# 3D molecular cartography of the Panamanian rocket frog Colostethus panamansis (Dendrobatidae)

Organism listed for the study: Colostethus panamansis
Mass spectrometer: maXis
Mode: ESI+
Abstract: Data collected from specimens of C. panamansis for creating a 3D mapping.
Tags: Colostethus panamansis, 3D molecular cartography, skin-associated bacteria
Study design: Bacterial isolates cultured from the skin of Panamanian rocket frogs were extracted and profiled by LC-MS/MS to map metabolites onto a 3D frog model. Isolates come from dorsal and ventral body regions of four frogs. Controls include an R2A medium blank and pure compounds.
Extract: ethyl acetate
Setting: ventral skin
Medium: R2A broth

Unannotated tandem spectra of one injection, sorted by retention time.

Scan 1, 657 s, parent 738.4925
mz=120.9642 int=238, mz=124.0861 int=164, mz=145.1037 int=149, mz=164.0098 int=265, mz=189.1008 int=134, mz=203.1271 int=123, mz=209.0514 int=125, mz=237.1203 int=172, mz=319.1269 int=160, mz=320.1721 int=122, mz=323.1635 int=154, mz=327.0514 int=223, mz=342.1508 int=168, mz=350.3024 int=122, mz=351.2127 int=126, mz=353.2163 int=145, mz=379.1353 int=127, mz=408.0766 int=235, mz=426.1189 int=149, mz=426.1570 int=127, mz=431.2154 int=135, mz=440.1105 int=125, mz=495.4453 int=123, mz=575.5026 int=281, mz=576.4903 int=248, mz=577.5258 int=177, mz=597.4761 int=298, mz=597.5140 int=280, mz=598.4952 int=278, mz=599.4968 int=178, mz=660.3363 int=126, mz=695.4079 int=125, mz=695.4597 int=360, mz=696.4754 int=182, mz=735.4958 int=162, mz=738.5035 int=999

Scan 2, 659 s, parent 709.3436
mz=120.9660 int=123, mz=138.0537 int=357, mz=144.0605 int=136, mz=164.0076 int=353, mz=167.0795 int=83, mz=168.0653 int=260, mz=179.1192 int=153, mz=186.0736 int=202, mz=193.1328 int=183, mz=214.1410 int=83, mz=217.1365 int=97, mz=221.1276 int=160, mz=231.1752 int=108, mz=232.1697 int=77, mz=235.1456 int=208, mz=241.1540 int=82, mz=263.1395 int=193, mz=276.1061 int=339, mz=277.1111 int=103, mz=292.2003 int=725, mz=293.2041 int=170, mz=309.1788 int=999, mz=310.1756 int=108, mz=334.2087 int=95, mz=338.2039 int=528, mz=339.1868 int=251, mz=340.1981 int=95, mz=362.2109 int=171, mz=380.2217 int=466, mz=381.2222 int=89, mz=398.2194 int=92, mz=549.4785 int=332, mz=564.5023 int=98, mz=565.5092 int=105, mz=571.4702 int=307, mz=669.4531 int=118

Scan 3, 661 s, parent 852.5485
mz=95.0879 int=49, mz=112.0396 int=47, mz=138.9737 int=41, mz=141.0981 int=55, mz=182.0875 int=51, mz=188.0894 int=188, mz=189.0946 int=66, mz=220.0372 int=45, mz=220.1166 int=45, mz=237.2177 int=83, mz=239.2353 int=58, mz=240.2593 int=44, mz=253.1105 int=42, mz=286.0620 int=74, mz=302.1392 int=49, mz=311.2598 int=64, mz=340.1654 int=46, mz=350.1614 int=68, mz=351.1793 int=58, mz=365.2090 int=47, mz=366.0725 int=42, mz=418.1300 int=58, mz=439.7477 int=40, mz=440.2342 int=43, mz=458.2622 int=41, mz=495.2211 int=58, mz=549.4838 int=999, mz=549.5939 int=40, mz=550.4924 int=425, mz=551.4988 int=145, mz=551.8046 int=45, mz=558.3212 int=41, mz=564.2212 int=53, mz=587.3245 int=43, mz=588.3688 int=41, mz=768.5166 int=110

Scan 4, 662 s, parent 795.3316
mz=176.0765 int=308, mz=187.1073 int=663, mz=201.0830 int=344, mz=232.1219 int=411, mz=235.1353 int=284, mz=245.9609 int=340, mz=247.9508 int=316, mz=254.1356 int=328, mz=259.1898 int=344, mz=267.1226 int=347, mz=268.1317 int=308, mz=281.0753 int=328, mz=297.1767 int=359, mz=301.1572 int=284, mz=333.1443 int=324, mz=337.1682 int=371, mz=340.1733 int=458, mz=356.2259 int=324, mz=383.0669 int=308, mz=404.2402 int=296, mz=408.3150 int=312, mz=490.1819 int=355, mz=508.2197 int=296, mz=535.0863 int=308, mz=555.2682 int=328, mz=567.2099 int=308, mz=587.8721 int=288, mz=657.4377 int=399, mz=680.4047 int=332, mz=697.6245 int=340, mz=703.3097 int=300, mz=705.3378 int=999, mz=706.3704 int=509, mz=715.2433 int=367, mz=735.4451 int=351, mz=749.3522 int=482

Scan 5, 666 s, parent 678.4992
mz=115.0770 int=62, mz=123.1224 int=64, mz=146.0579 int=73, mz=152.0617 int=48, mz=159.0036 int=46, mz=160.0194 int=64, mz=173.0940 int=46, mz=202.1231 int=55, mz=206.0408 int=53, mz=208.0355 int=55, mz=210.0206 int=72, mz=239.2329 int=85, mz=257.0615 int=50, mz=264.0109 int=54, mz=267.1371 int=47, mz=271.1496 int=49, mz=287.1556 int=51, mz=300.2724 int=66, mz=319.2221 int=65, mz=340.0147 int=50, mz=342.1199 int=81, mz=364.2823 int=56, mz=370.2067 int=50, mz=379.2590 int=66, mz=380.2597 int=68, mz=401.2212 int=52, mz=415.0034 int=58, mz=422.0668 int=48, mz=449.0358 int=48, mz=462.2234 int=47, mz=535.4810 int=81, mz=537.4863 int=999, mz=538.3702 int=52, mz=538.4949 int=363, mz=539.5020 int=127, mz=591.2670 int=64

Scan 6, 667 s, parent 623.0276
mz=269.9384 int=60, mz=289.9470 int=80, mz=290.9316 int=38, mz=331.9524 int=100, mz=351.9618 int=82, mz=353.9590 int=50, mz=393.9708 int=208, mz=413.9783 int=127, mz=415.9733 int=116, mz=455.9862 int=179, mz=457.9799 int=63, mz=475.9919 int=177, mz=477.9900 int=317, mz=478.9821 int=65, mz=540.0065 int=959, mz=541.0082 int=153, mz=558.0195 int=241, mz=623.0314 int=999

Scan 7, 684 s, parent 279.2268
mz=109.0631 int=55, mz=117.0736 int=67, mz=121.0278 int=133, mz=121.1049 int=81, mz=124.0870 int=67, mz=147.1170 int=43, mz=149.0231 int=999, mz=161.0707 int=52, mz=174.1354 int=51, mz=178.1298 int=42, mz=193.0283 int=45, mz=201.1049 int=44, mz=202.1394 int=48, mz=205.0998 int=42, mz=218.1125 int=43, mz=219.0542 int=53, mz=233.1276 int=41, mz=235.0923 int=44, mz=235.1344 int=41, mz=239.1318 int=49, mz=245.2168 int=44, mz=279.2304 int=75

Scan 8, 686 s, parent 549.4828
mz=104.0521 int=694, mz=136.0721 int=631, mz=145.0586 int=545, mz=155.1169 int=581, mz=162.0817 int=765, mz=165.0985 int=652, mz=167.0975 int=588, mz=185.1694 int=829, mz=211.0520 int=680, mz=211.1133 int=631, mz=217.1365 int=638, mz=227.1578 int=701, mz=238.1509 int=659, mz=241.1143 int=623, mz=243.1299 int=545, mz=251.1529 int=701, mz=271.1681 int=808, mz=283.9346 int=772, mz=290.1310 int=666, mz=310.1969 int=659, mz=313.2827 int=999, mz=315.1079 int=559, mz=334.2050 int=567, mz=339.0885 int=581, mz=343.2249 int=609, mz=355.1663 int=638, mz=363.1457 int=595, mz=375.2525 int=631, mz=422.1909 int=652, mz=437.2957 int=758, mz=452.3355 int=595, mz=458.1369 int=553, mz=510.3108 int=553, mz=546.4768 int=815, mz=547.1129 int=559, mz=547.2116 int=680

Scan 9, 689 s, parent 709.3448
mz=138.0539 int=348, mz=144.0630 int=98, mz=150.0507 int=109, mz=164.0096 int=349, mz=168.0657 int=448, mz=186.0733 int=331, mz=193.1350 int=104, mz=217.1359 int=140, mz=229.1499 int=107, mz=231.1719 int=218, mz=235.1461 int=270, mz=236.1444 int=84, mz=245.1283 int=97, mz=263.1401 int=167, mz=276.1096 int=571, mz=277.1158 int=91, mz=292.2027 int=559, mz=309.1797 int=999, mz=310.1793 int=157, mz=334.2116 int=117, mz=336.1920 int=81, mz=338.2100 int=505, mz=339.1976 int=319, mz=362.2065 int=299, mz=378.2018 int=111, mz=380.2177 int=501, mz=396.2087 int=103, mz=398.2314 int=231, mz=549.4872 int=587, mz=550.4951 int=123, mz=564.4987 int=114, mz=565.5055 int=175, mz=566.5005 int=104, mz=571.4681 int=507, mz=572.4715 int=92, mz=669.4508 int=283

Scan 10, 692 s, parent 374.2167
mz=106.0506 int=107, mz=111.0815 int=60, mz=113.0634 int=61, mz=121.1011 int=101, mz=131.0878 int=65, mz=148.0596 int=70, mz=168.0998 int=62, mz=194.1534 int=40, mz=216.0783 int=48, mz=222.1805 int=223, mz=229.0055 int=63, mz=250.1796 int=999, mz=251.1824 int=167, mz=253.0305 int=45, mz=268.1874 int=380, mz=278.1697 int=46, mz=296.1887 int=51, mz=309.1343 int=43, mz=314.1932 int=63

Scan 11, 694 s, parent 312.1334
mz=95.0521 int=68, mz=107.0260 int=80, mz=109.0632 int=57, mz=109.1018 int=58, mz=112.0730 int=60, mz=121.0983 int=55, mz=122.0549 int=49, mz=141.0501 int=49, mz=142.1246 int=48, mz=151.1105 int=66, mz=154.0893 int=49, mz=167.0608 int=237, mz=185.0711 int=999, mz=186.0792 int=48, mz=193.0919 int=151, mz=210.0761 int=70, mz=213.0654 int=268, mz=215.0673 int=63, mz=221.1350 int=51, mz=221.1917 int=86, mz=229.1620 int=51, mz=231.1262 int=60, mz=239.1925 int=55, mz=243.1699 int=64, mz=248.1203 int=157, mz=249.1240 int=131, mz=251.1956 int=61, mz=253.1462 int=59, mz=256.1652 int=54, mz=264.1695 int=89, mz=266.1307 int=480, mz=267.1309 int=227, mz=279.1275 int=52, mz=283.1620 int=52, mz=287.1909 int=64, mz=296.2047 int=64

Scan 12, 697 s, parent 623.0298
mz=125.9913 int=52, mz=269.9362 int=45, mz=287.9471 int=40, mz=289.9432 int=77, mz=290.9286 int=47, mz=329.9649 int=45, mz=331.9548 int=133, mz=351.9607 int=86, mz=352.9420 int=40, mz=353.9553 int=54, mz=393.9717 int=238, mz=395.9637 int=42, mz=413.9795 int=141, mz=415.9735 int=122, mz=455.9903 int=201, mz=457.9811 int=55, mz=475.9933 int=214, mz=477.9889 int=376, mz=478.9908 int=45, mz=540.0056 int=914, mz=541.0096 int=116, mz=558.0207 int=321, mz=559.0131 int=39, mz=623.0300 int=999

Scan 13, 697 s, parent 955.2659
mz=103.0734 int=89, mz=145.0482 int=84, mz=147.1023 int=165, mz=211.2015 int=54, mz=217.0781 int=73, mz=263.1037 int=80, mz=299.2734 int=118, mz=300.2593 int=71, mz=353.2396 int=71, mz=369.3286 int=199, mz=370.3407 int=68, mz=406.3091 int=59, mz=523.4719 int=88, mz=543.2288 int=58, mz=549.4803 int=95, mz=550.4946 int=68, mz=551.4827 int=74, mz=554.0100 int=999, mz=555.0088 int=186, mz=568.1921 int=71, mz=575.4948 int=83, mz=577.5080 int=74, mz=593.2593 int=59, mz=593.5444 int=98, mz=594.5663 int=160, mz=598.0253 int=100, mz=642.0541 int=54, mz=709.4578 int=56, mz=712.5097 int=74, mz=734.4691 int=120, mz=735.4590 int=84, mz=738.5090 int=71, mz=823.2923 int=57, mz=906.4210 int=56, mz=952.4254 int=83, mz=955.2716 int=212

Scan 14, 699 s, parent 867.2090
mz=133.0831 int=82, mz=147.1068 int=55, mz=299.2571 int=46, mz=554.0070 int=999, mz=555.0106 int=146, mz=555.9974 int=51, mz=562.4741 int=57, mz=563.5046 int=77, mz=564.5120 int=57, mz=587.5556 int=48, mz=850.1886 int=56, mz=865.3271 int=52, mz=867.2167 int=227

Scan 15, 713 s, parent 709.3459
mz=106.0660 int=171, mz=120.9641 int=207, mz=126.0543 int=128, mz=138.0535 int=542, mz=139.0564 int=105, mz=164.0079 int=451, mz=168.0635 int=362, mz=186.0748 int=552, mz=193.1313 int=118, mz=217.1309 int=174, mz=229.1530 int=584, mz=231.1667 int=106, mz=235.1440 int=396, mz=237.2192 int=107, mz=263.1350 int=158, mz=276.1027 int=532, mz=277.1134 int=239, mz=292.1996 int=651, mz=294.1184 int=94, mz=309.1786 int=999, mz=310.1779 int=125, mz=334.2132 int=140, mz=337.1758 int=191, mz=338.2083 int=552, mz=339.1956 int=264, mz=378.2012 int=250, mz=380.2157 int=453, mz=396.2122 int=105, mz=413.2046 int=102, mz=549.4879 int=546, mz=550.4873 int=253, mz=564.5052 int=230, mz=565.4999 int=201, mz=571.4717 int=426, mz=669.4408 int=404, mz=707.4933 int=210

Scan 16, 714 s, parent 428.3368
mz=101.0722 int=289, mz=107.0845 int=371, mz=109.1022 int=352, mz=123.1137 int=385, mz=130.0675 int=299, mz=132.0983 int=421, mz=136.1124 int=276, mz=137.0296 int=325, mz=139.1037 int=450, mz=147.1174 int=306, mz=148.0832 int=276, mz=161.1348 int=312, mz=170.0788 int=296, mz=171.0174 int=335, mz=181.0661 int=339, mz=182.1459 int=329, mz=195.0773 int=332, mz=197.1284 int=332, mz=215.1185 int=299, mz=223.1971 int=302, mz=227.0594 int=345, mz=237.1302 int=276, mz=239.2278 int=395, mz=240.0424 int=283, mz=255.1429 int=286, mz=284.1896 int=286, mz=299.1768 int=299, mz=301.0839 int=289, mz=301.1360 int=358, mz=301.2814 int=713, mz=319.2940 int=999, mz=320.2917 int=555, mz=321.0803 int=302, mz=334.1735 int=283, mz=382.2526 int=289, mz=391.0822 int=335

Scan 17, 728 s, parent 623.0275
mz=125.9914 int=47, mz=269.9373 int=44, mz=287.9463 int=53, mz=289.9446 int=77, mz=290.9247 int=46, mz=331.9536 int=125, mz=333.9498 int=71, mz=351.9617 int=88, mz=352.9443 int=45, mz=373.9656 int=54, mz=391.9719 int=53, mz=393.9710 int=320, mz=413.9783 int=169, mz=415.9702 int=135, mz=455.9877 int=217, mz=457.9853 int=78, mz=475.9935 int=231, mz=477.9895 int=363, mz=478.9786 int=69, mz=540.0050 int=987, mz=541.0107 int=116, mz=558.0179 int=322, mz=623.0314 int=999

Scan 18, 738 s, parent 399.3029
mz=95.1080 int=96, mz=109.1075 int=77, mz=136.0406 int=65, mz=136.0781 int=52, mz=150.0566 int=57, mz=152.0334 int=63, mz=152.8595 int=60, mz=155.1457 int=63, mz=163.2139 int=54, mz=165.1637 int=50, mz=173.0960 int=82, mz=185.0790 int=50, mz=191.0858 int=51, mz=192.1058 int=63, mz=194.0309 int=56, mz=207.0726 int=59, mz=211.0392 int=70, mz=213.0668 int=53, mz=222.1217 int=92, mz=237.1146 int=52, mz=250.0896 int=70, mz=263.0834 int=63, mz=275.1072 int=56, mz=275.1981 int=57, mz=279.1675 int=64, mz=285.1078 int=55, mz=291.1625 int=54, mz=296.1902 int=62, mz=306.2109 int=55, mz=311.1668 int=52, mz=335.1615 int=51, mz=336.2326 int=166, mz=342.1537 int=65, mz=355.2081 int=59, mz=397.1826 int=58, mz=399.3058 int=999

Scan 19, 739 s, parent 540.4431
mz=110.0739 int=49, mz=124.0808 int=43, mz=129.0996 int=47, mz=132.1030 int=56, mz=133.0891 int=125, mz=146.0292 int=57, mz=176.1120 int=47, mz=177.1152 int=133, mz=194.0214 int=107, mz=209.0775 int=61, mz=224.0796 int=50, mz=239.1469 int=66, mz=245.1336 int=43, mz=263.0050 int=53, mz=267.0338 int=43, mz=269.0876 int=45, mz=277.1340 int=44, mz=279.1893 int=45, mz=281.2928 int=150, mz=282.2807 int=999, mz=283.0319 int=118, mz=283.2802 int=359, mz=284.0464 int=43, mz=284.2848 int=103, mz=298.1058 int=42, mz=299.3052 int=101, mz=300.3087 int=69, mz=327.2052 int=102, mz=328.1874 int=48, mz=423.2021 int=48, mz=447.3815 int=44, mz=458.0959 int=45, mz=461.2697 int=43, mz=463.2700 int=50, mz=498.1589 int=43, mz=537.6174 int=47

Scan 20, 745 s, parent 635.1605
mz=172.0377 int=113, mz=180.0205 int=118, mz=198.0361 int=188, mz=287.0673 int=74, mz=329.0777 int=999, mz=330.0770 int=154, mz=331.0861 int=41, mz=357.0716 int=71, mz=358.0618 int=42, mz=633.1493 int=192, mz=633.3969 int=45, mz=633.4553 int=74, mz=635.1535 int=98

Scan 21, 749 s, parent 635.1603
mz=172.0399 int=96, mz=180.0258 int=104, mz=198.0374 int=236, mz=199.0408 int=47, mz=287.0674 int=55, mz=329.0773 int=999, mz=330.0836 int=136, mz=331.0788 int=71

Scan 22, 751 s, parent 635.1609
mz=172.0405 int=81, mz=180.0269 int=107, mz=198.0371 int=195, mz=287.0681 int=45, mz=329.0768 int=999, mz=330.0820 int=113, mz=331.0719 int=43

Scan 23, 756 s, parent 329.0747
mz=109.1076 int=92, mz=126.0277 int=77, mz=145.0707 int=74, mz=146.1129 int=78, mz=148.0459 int=69, mz=152.0973 int=76, mz=154.0372 int=62, mz=156.0315 int=104, mz=167.1514 int=64, mz=172.0417 int=282, mz=173.1266 int=69, mz=180.0235 int=183, mz=185.1031 int=91, mz=185.1650 int=82, mz=191.1112 int=64, mz=196.1229 int=73, mz=197.0751 int=94, mz=198.0345 int=999, mz=202.1033 int=69, mz=211.1506 int=82, mz=225.1215 int=64, mz=230.1367 int=75, mz=234.0352 int=75, mz=234.0744 int=89, mz=241.0613 int=180, mz=252.0295 int=142, mz=253.1832 int=69, mz=254.0487 int=66, mz=254.1153 int=78, mz=277.1420 int=74, mz=284.1613 int=168, mz=285.1488 int=62, mz=287.0719 int=228, mz=311.2126 int=81, mz=327.2362 int=82, mz=329.0773 int=403

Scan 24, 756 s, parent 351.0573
mz=104.0472 int=50, mz=109.0657 int=67, mz=112.0718 int=76, mz=116.0347 int=66, mz=120.0813 int=74, mz=121.1013 int=62, mz=135.0352 int=58, mz=149.9547 int=53, mz=150.1242 int=61, mz=154.0453 int=61, mz=164.1050 int=54, mz=168.0508 int=47, mz=171.0736 int=47, mz=173.1325 int=62, mz=174.0613 int=58, mz=184.1213 int=47, mz=194.0223 int=999, mz=195.0252 int=105, mz=196.0187 int=49, mz=201.0246 int=131, mz=207.1203 int=51, mz=209.0401 int=72, mz=219.0190 int=54, mz=229.0926 int=47, mz=234.1039 int=56, mz=235.1021 int=107, mz=241.0548 int=51, mz=247.1293 int=55, mz=251.1360 int=69, mz=282.2004 int=78, mz=306.1391 int=151, mz=307.1731 int=65, mz=332.0821 int=63, mz=333.0566 int=98, mz=349.1937 int=79, mz=349.2781 int=56

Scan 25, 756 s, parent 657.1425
mz=169.1931 int=43, mz=194.0219 int=557, mz=202.0118 int=41, mz=329.0753 int=115, mz=333.0508 int=68, mz=351.0589 int=999, mz=352.0603 int=207, mz=353.0569 int=54

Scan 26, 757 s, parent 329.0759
mz=95.0510 int=69, mz=107.0877 int=49, mz=118.0698 int=57, mz=150.0575 int=72, mz=156.0208 int=119, mz=172.0349 int=166, mz=180.0276 int=227, mz=198.0380 int=999, mz=199.0402 int=95, mz=206.1250 int=54, mz=212.0702 int=53, mz=234.0826 int=42, mz=237.1461 int=65, mz=241.0510 int=87, mz=242.0441 int=66, mz=242.0971 int=41, mz=254.1878 int=48, mz=266.2152 int=42, mz=268.1601 int=41, mz=284.1450 int=44, mz=285.0876 int=65, mz=287.0692 int=206, mz=287.1685 int=40, mz=311.2344 int=47, mz=329.0759 int=720

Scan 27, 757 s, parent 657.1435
mz=172.0386 int=60, mz=194.0202 int=961, mz=195.0242 int=95, mz=196.0183 int=63, mz=198.0325 int=42, mz=201.0264 int=62, mz=220.0177 int=62, mz=263.0502 int=60, mz=283.2671 int=50, mz=309.1080 int=46, mz=329.0770 int=224, mz=333.0488 int=150, mz=334.0518 int=51, mz=335.0479 int=82, mz=351.0607 int=999, mz=352.0615 int=181, mz=353.0540 int=70, mz=373.0345 int=41

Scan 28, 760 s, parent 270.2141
mz=98.0644 int=101, mz=102.0909 int=62, mz=111.0794 int=82, mz=118.9344 int=48, mz=123.0997 int=63, mz=126.0856 int=73, mz=140.1047 int=250, mz=141.1095 int=83, mz=147.0840 int=58, mz=150.0838 int=48, mz=167.0722 int=62, mz=167.1193 int=316, mz=168.1028 int=425, mz=177.1052 int=53, mz=187.1104 int=52, mz=189.1441 int=53, mz=193.1259 int=68, mz=202.1214 int=59, mz=207.1447 int=78, mz=209.1545 int=48, mz=211.1188 int=55, mz=212.0728 int=53, mz=212.1374 int=62, mz=213.1583 int=73, mz=224.1280 int=54, mz=224.8522 int=50, mz=225.1578 int=999, mz=226.1604 int=358, mz=227.1469 int=91, mz=229.0465 int=72, mz=230.1509 int=66

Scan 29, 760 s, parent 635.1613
mz=172.0397 int=102, mz=180.0272 int=117, mz=198.0366 int=215, mz=287.0657 int=41, mz=329.0771 int=999, mz=330.0817 int=128, mz=331.0797 int=46

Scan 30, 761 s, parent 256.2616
mz=108.0777 int=239, mz=124.0722 int=176, mz=125.0574 int=180, mz=127.0769 int=226, mz=148.0715 int=176, mz=153.0279 int=220, mz=158.1445 int=171, mz=160.0828 int=200, mz=172.0743 int=193, mz=172.1002 int=200, mz=210.1093 int=446, mz=211.1180 int=288, mz=212.1296 int=999, mz=213.0896 int=189, mz=226.1609 int=305, mz=238.2549 int=191, mz=254.1674 int=152
